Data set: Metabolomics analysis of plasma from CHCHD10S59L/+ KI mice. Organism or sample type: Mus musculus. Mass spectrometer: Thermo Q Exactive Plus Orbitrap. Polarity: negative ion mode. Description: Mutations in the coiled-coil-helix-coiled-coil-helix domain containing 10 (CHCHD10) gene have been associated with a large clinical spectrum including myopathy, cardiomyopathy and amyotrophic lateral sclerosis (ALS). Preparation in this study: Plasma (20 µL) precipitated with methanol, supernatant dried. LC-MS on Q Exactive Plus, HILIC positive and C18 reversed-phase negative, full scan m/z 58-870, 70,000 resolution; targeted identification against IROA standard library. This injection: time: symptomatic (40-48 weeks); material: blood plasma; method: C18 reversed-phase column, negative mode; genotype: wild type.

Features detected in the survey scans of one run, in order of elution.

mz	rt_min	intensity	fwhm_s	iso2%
253.070	10.15	1.6e5	3	-
270.172	10.15	3.2e5	4	-
251.129	10.15	1.8e5	4	-
185.081	10.15	2.2e5	7	-
282.172	10.15	2.1e5	4	-
244.156	10.15	1.7e5	3	-
428.227	10.18	2.4e5	4	-
118.926	10.19	3.7e5	4	-
221.059	10.19	2.5e5	4	-
311.151	10.19	2.0e5	4	-
401.219	10.19	1.7e5	24	-
241.108	10.20	1.1e6	3	-
321.183	10.20	2.0e5	3	-
328.904	10.20	1.6e5	13	-
263.091	10.20	1.5e5	3	-
291.122	10.21	5.2e5	4	-
349.177	10.21	2.4e5	3	-
316.213	10.21	1.9e5	8	-
211.097	10.22	3.2e5	5	-
271.119	10.22	1.9e5	5	-
238.145	10.22	1.8e5	4	-
245.140	10.23	7.0e5	3	-
228.124	10.23	2.2e5	12	-
239.090	10.24	4.2e5	3	-
259.155	10.24	2.2e5	4	-
285.135	10.24	6.4e5	4	-
414.097	10.24	3.0e5	3	25
341.197	10.24	1.8e5	6	-
310.932	10.25	6.5e5	35	-
288.161	10.25	2.4e5	3	-
168.989	10.25	1.5e5	27	-
214.108	10.25	2.6e5	4	-
347.114	10.26	2.0e5	3	-
118.926	10.27	3.6e5	4	-
100.932	10.27	2.9e5	3	-
309.219	10.29	7.9e5	3	-
248.127	10.29	5.5e5	4	-
372.214	10.29	3.4e5	4	-
295.117	10.29	3.1e5	5	-
310.098	10.29	2.8e5	4	-
